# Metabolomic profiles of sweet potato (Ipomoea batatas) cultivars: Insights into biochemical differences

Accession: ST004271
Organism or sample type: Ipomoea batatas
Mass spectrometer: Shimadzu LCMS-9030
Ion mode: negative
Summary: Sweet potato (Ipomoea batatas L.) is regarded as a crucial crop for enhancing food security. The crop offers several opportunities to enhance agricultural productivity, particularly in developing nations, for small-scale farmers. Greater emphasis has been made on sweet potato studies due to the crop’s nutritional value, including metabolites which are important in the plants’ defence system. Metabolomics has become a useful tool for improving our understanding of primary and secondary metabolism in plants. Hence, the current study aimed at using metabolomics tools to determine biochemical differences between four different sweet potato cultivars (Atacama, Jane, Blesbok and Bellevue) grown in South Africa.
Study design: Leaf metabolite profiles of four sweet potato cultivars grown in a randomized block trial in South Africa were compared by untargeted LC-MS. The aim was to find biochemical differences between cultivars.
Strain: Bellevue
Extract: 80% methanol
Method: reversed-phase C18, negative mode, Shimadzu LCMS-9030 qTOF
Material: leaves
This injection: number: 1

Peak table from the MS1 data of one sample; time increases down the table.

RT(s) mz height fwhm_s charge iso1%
90 365.0177 3.9e3 12 - -
91 353.0883 1.5e5 16 1 19
91 729.1665 4.4e3 9 1 35
91 707.1844 6.3e3 8 1 41
92 375.0703 1.5e4 18 - -
92 355.0940 5.9e3 15 - -
97 577.1364 1.9e4 9 1 35
103 315.0724 6.9e3 11 1 18
105 341.0882 1.8e4 15 - -
108 365.0017 5.9e3 23 - -
108 503.1417 5.0e3 24 1 26
108 408.0764 5.8e3 16 - -
109 451.1254 2.6e4 19 - -
110 452.1288 6.7e3 19 - -
110 487.1022 7.8e3 18 - -
111 461.1310 7.4e3 16 - -
111 789.2115 4.1e3 35 1 48
115 497.1300 4.3e3 17 - -
116 311.0775 1.2e4 13 1 18
119 325.0488 4.6e3 15 - -
120 290.0753 6.0e3 14 1 21
121 289.0719 3.4e4 15 - -
128 329.0881 4.3e3 12 - -
131 339.0726 5.3e3 14 - -
136 354.0916 4.6e3 14 - -
137 353.0883 2.3e4 15 - -
139 370.0867 8.6e3 19 - -
140 369.0832 4.2e4 19 - -
140 437.0709 7.6e3 19 - -
141 207.0510 1.1e4 20 - -
151 465.1045 3.9e3 20 1 27
167 343.1036 8.5e3 14 1 18
170 539.1183 4.9e3 8 - -
171 383.0989 3.9e3 8 1 22
172 503.1416 2.2e4 9 1 25
173 341.0882 1.2e4 9 1 20
174 135.0448 4.7e3 12 - -
175 179.0348 2.9e4 11 - -
176 421.0758 1.3e4 13 1 27
184 707.3687 6.7e3 5 - -
186 858.2412 5.3e3 16 - -
186 857.2378 1.3e4 16 - -
188 730.1699 1.7e4 22 - -
188 760.0963 6.3e3 20 1 63
189 729.1665 4.7e4 22 - -
189 353.0121 4.8e3 2 - -
189 191.0560 5.3e4 22 - -
189 731.1717 5.7e3 21 - -
191 707.1846 4.1e5 19 1 40
191 451.0601 1.2e4 20 1 24
191 707.3879 4.5e3 8 - -
191 708.3311 4.3e3 7 - -
191 353.0883 3.8e5 25 1 22
192 708.3921 4.1e3 6 - -
192 192.0595 4.7e3 21 1 24
192 658.1576 1.0e4 10 - -
193 355.0939 1.7e4 23 - -
193 173.0453 4.0e3 14 1 14
193 708.3621 7.6e3 7 - -
193 191.0155 6.9e3 18 - -
194 705.1689 4.9e3 16 - -
194 708.3345 4.2e3 1 - -
195 708.3543 4.5e3 3 - -
196 931.2328 8.1e3 7 1 53
196 191.0178 5.2e3 8 - -
196 577.1364 1.7e4 8 1 34
196 707.3730 6.4e3 4 - -
198 375.0703 7.4e3 11 - -
199 353.2203 3.8e3 7 - -
200 787.1959 6.8e3 5 1 38
200 451.1254 1.5e4 5 1 25
200 913.2069 6.3e3 5 1 50
200 805.2183 6.5e3 9 - -
201 503.1417 4.9e3 6 - -
202 803.2267 4.9e3 5 - -
202 864.1886 5.3e3 5 - -
203 863.1848 9.3e3 5 - -
203 319.0826 5.0e3 5 - -
204 399.0971 5.3e3 6 - -
206 341.0882 1.3e4 5 1 18
206 385.1146 4.8e3 4 1 20
207 335.0774 4.4e3 5 - -
207 289.0719 8.3e4 4 1 18
207 325.0487 6.4e3 4 - -
208 369.0832 2.3e4 3 1 21
208 511.1465 5.3e3 7 1 30
208 465.0174 1.4e4 5 1 21
208 357.0597 5.5e3 4 - -
208 865.2004 8.5e3 4 1 47
210 363.0759 2.0e4 5 1 18
210 909.2328 1.3e4 4 1 46
210 891.2221 7.0e3 4 1 52
210 305.0703 7.4e4 6 1 13
210 465.1411 3.3e4 6 1 24
210 595.1682 1.9e4 4 1 32
211 625.1422 7.7e3 5 1 32
211 375.0703 6.9e3 6 1 23
211 191.0560 2.0e4 6 - -
212 707.1846 6.1e4 4 1 36
212 933.2329 1.6e4 4 1 46
212 729.1661 6.9e3 4 1 41
212 951.2436 3.8e4 5 1 47
212 353.0883 2.6e5 6 1 19
212 475.1177 4.0e3 5 2 51
212 191.0159 4.7e3 7 - -
213 709.1900 6.5e3 4 - -
213 784.1517 4.3e3 5 1 41
214 575.1206 4.2e3 4 1 39
214 885.2118 3.8e3 5 1 54
214 515.1381 4.8e3 5 1 24
215 531.1155 5.8e4 5 1 27
215 406.1658 6.0e3 5 1 30
216 337.0932 1.3e4 4 - -
216 434.6065 4.7e3 5 1 12
216 534.1336 6.1e3 7 - -
217 533.1296 1.9e4 8 - -
217 923.2486 3.9e3 4 - -
218 869.2168 3.1e4 7 1 46
218 965.2591 2.8e4 6 1 46
218 434.1047 1.0e4 6 - -
218 947.2486 8.1e3 4 1 49
218 379.1616 5.2e3 3 1 20
218 925.2291 3.8e3 4 1 43
218 935.2478 6.6e3 5 1 53
219 556.1345 1.2e4 3 1 26
219 979.2737 8.2e3 4 1 52
219 387.1667 3.0e4 5 1 23
219 967.2525 9.5e3 5 1 39
219 467.1598 4.2e3 8 1 23
219 556.6362 6.9e3 3 - -
220 535.1299 5.0e3 4 1 27
220 482.1252 3.9e3 6 - -
220 771.2007 4.0e4 3 1 41
221 803.1882 7.2e3 7 1 43
221 367.1039 2.7e4 5 1 21
221 303.0908 7.2e3 6 - -
222 979.2453 7.3e3 3 - -
222 993.2544 1.3e4 4 1 48
222 625.1426 2.7e5 5 1 30
223 873.2331 1.4e4 3 1 43
223 161.0817 6.3e3 5 1 10
223 661.1192 5.7e3 5 1 34
223 963.2445 5.2e3 3 1 48
223 337.0933 8.4e3 4 1 20
223 821.1933 6.9e3 6 - -
223 547.6310 5.8e3 5 - -
224 711.1434 1.2e4 4 - -
224 563.1423 1.2e4 5 - -
224 595.0776 7.9e3 5 - -
224 526.1238 4.4e3 4 1 25
224 820.1898 1.6e4 6 - -
224 547.1301 1.1e4 5 1 40
224 979.2692 7.9e3 3 1 52
224 712.1467 4.6e3 3 1 38
224 542.1369 4.5e3 4 2 62
224 667.1529 4.0e3 4 1 48
225 563.6442 6.2e3 5 2 58
225 695.1633 5.1e3 4 1 39
225 395.1929 4.4e3 3 1 18
225 625.2927 4.1e3 2 - -
225 383.1387 4.1e3 2 1 22
225 498.1198 5.3e3 3 1 26
226 515.6268 6.3e3 12 - -
226 677.1737 5.4e3 3 1 36
226 665.1738 5.1e3 3 1 36
226 427.1828 4.0e3 3 1 22
226 461.1677 3.9e3 3 1 32
228 515.0199 5.5e3 3 - -
228 515.0061 6.5e3 4 - -
229 353.0883 3.1e4 8 1 20
230 515.4863 3.9e3 11 - -
230 191.0560 5.0e3 5 1 11
230 627.0498 1.5e4 8 - -
230 983.2882 4.2e3 5 1 58
230 557.0617 5.8e3 4 1 28
231 467.1600 5.2e3 4 1 24
231 493.0998 3.9e3 4 - -
231 897.1214 2.4e4 5 1 46
231 380.9929 1.0e4 4 1 20
231 628.0532 4.5e3 8 1 63
232 609.1464 1.3e4 6 1 33
232 613.0941 9.6e3 11 - -
232 515.7115 4.7e3 10 - -
233 516.2618 3.9e3 13 - -
233 989.2388 5.7e3 4 1 57
233 515.7327 3.8e3 4 - -
233 515.3565 3.8e3 8 2 63
233 515.1208 5.5e5 16 1 44
233 463.0891 1.7e4 7 1 25
233 515.6517 5.1e3 10 - -
233 515.4146 4.7e3 10 - -
233 515.8129 4.4e3 9 2 76
233 516.6368 4.2e3 9 1 46
233 515.9393 3.8e3 2 2 41
234 515.3241 4.9e3 9 - -
234 515.7627 4.7e3 10 - -
234 515.9661 4.2e3 10 2 61
234 515.5696 3.8e3 10 - -
234 353.0111 8.8e3 6 - -
234 549.0895 5.9e3 6 - -
